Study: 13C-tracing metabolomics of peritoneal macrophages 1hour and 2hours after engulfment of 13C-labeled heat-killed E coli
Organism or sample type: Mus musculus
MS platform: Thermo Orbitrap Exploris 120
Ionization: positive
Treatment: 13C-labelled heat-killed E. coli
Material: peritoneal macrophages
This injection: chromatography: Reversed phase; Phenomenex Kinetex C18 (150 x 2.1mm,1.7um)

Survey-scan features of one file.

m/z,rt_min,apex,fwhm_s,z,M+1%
766.533,2.43,4.5e4,1,-,-
722.506,2.43,6.7e4,2,-,-
140.082,2.43,2.1e5,4,-,-
163.098,2.43,2.1e5,2,-,-
151.098,2.43,1.9e5,4,-,-
101.035,2.43,1.7e5,4,-,-
790.624,2.43,5.4e4,19,-,-
124.087,2.44,1.1e6,2,-,-
483.377,2.44,4.7e5,3,2,51
122.071,2.44,1.9e5,4,-,-
485.854,2.44,1.8e5,3,2,64
138.103,2.44,1.7e5,2,-,-
678.477,2.44,8.5e4,1,-,-
142.134,2.44,6.5e4,1,-,-
717.455,2.44,6.1e4,2,-,-
130.134,2.44,4.8e4,4,-,-
948.720,2.44,4.5e4,3,-,-
634.453,2.44,9.8e4,2,-,-
112.520,2.44,7.1e4,1,-,-
482.262,2.44,5.5e4,4,-,-
712.499,2.44,5.3e4,2,-,-
430.389,2.45,9.3e5,4,1,24
460.280,2.45,1.3e5,4,-,-
714.214,2.45,1.2e5,11,-,-
853.250,2.45,7.5e4,7,-,-
840.526,2.45,6.3e4,35,-,-
438.298,2.46,4.8e5,5,1,22
546.400,2.46,1.1e5,2,1,32
590.427,2.46,1.1e5,2,1,34
112.520,2.46,5.0e4,5,-,-
715.215,2.47,7.1e4,11,1,66
586.453,2.47,6.0e4,2,-,-
502.374,2.47,1.2e5,2,-,-
172.133,2.47,8.8e4,1,-,-
542.427,2.47,5.9e4,2,-,-
763.603,2.47,7.0e4,3,-,-
498.400,2.47,4.9e4,2,-,-
463.303,2.47,4.5e4,2,-,-
507.272,2.48,6.0e5,2,1,32
502.317,2.48,5.2e5,2,1,29
87.092,2.48,4.4e5,2,-,-
167.129,2.48,2.4e5,4,-,-
485.290,2.48,2.2e5,2,1,35
169.145,2.48,1.5e5,7,-,-
110.522,2.48,1.4e5,4,-,-
530.348,2.48,1.3e5,2,1,51
458.348,2.48,1.0e5,3,-,-
553.328,2.48,9.8e4,2,1,38
414.321,2.48,7.1e4,2,-,-
523.246,2.48,6.5e4,1,-,-
195.160,2.48,4.9e4,14,-,-
419.277,2.48,4.5e4,2,-,-
112.087,2.48,3.9e5,2,-,-
496.340,2.48,2.2e5,6,1,28
190.135,2.48,1.1e5,2,-,-
463.841,2.48,8.4e4,2,2,46
360.363,2.48,8.3e4,5,1,33
904.694,2.48,6.5e4,3,-,-
551.395,2.48,6.4e4,2,2,50
529.884,2.48,5.2e4,2,-,-
518.322,2.49,9.9e4,5,-,-
454.374,2.49,4.5e4,1,-,-
507.369,2.50,1.0e5,3,-,-
366.321,2.50,5.9e4,2,-,-
359.126,2.50,5.4e4,2,-,-
464.314,2.50,1.6e5,5,1,30
337.144,2.50,1.2e5,2,-,-
327.251,2.50,1.2e5,2,-,-
305.269,2.50,1.2e5,2,-,-
322.295,2.50,1.0e5,2,-,-
529.382,2.50,8.3e4,2,-,-
228.232,2.50,7.5e4,2,-,-
646.456,2.50,7.0e4,6,2,71
371.101,2.50,5.2e4,2,-,-
463.131,2.51,2.8e5,2,1,27
485.113,2.51,1.8e5,2,1,22
480.157,2.51,1.6e5,2,1,30
445.120,2.51,9.8e4,2,-,-
485.356,2.51,8.5e4,2,-,-
668.469,2.51,5.8e4,5,2,76
612.181,2.51,4.8e5,11,-,-
283.224,2.52,9.6e4,2,-,-
624.443,2.52,9.6e4,6,2,67
860.667,2.52,7.3e4,3,1,46
270.279,2.52,4.7e4,1,-,-
284.331,2.52,3.9e5,9,1,19
463.343,2.52,1.2e5,2,-,-
602.429,2.52,1.1e5,4,2,83
175.098,2.52,7.4e4,2,-,-
613.182,2.52,2.0e5,10,-,-
189.127,2.52,7.7e4,2,-,-
67.799,2.52,7.5e4,11,-,-
361.177,2.53,1.4e5,2,-,-
441.329,2.53,7.3e4,2,-,-
582.894,2.53,5.1e4,5,-,-
378.321,2.54,1.9e5,2,1,22
558.403,2.54,1.9e5,4,2,54
162.907,2.54,1.7e5,23,-,-
580.416,2.54,1.3e5,5,2,70
113.108,2.54,1.4e5,4,-,-
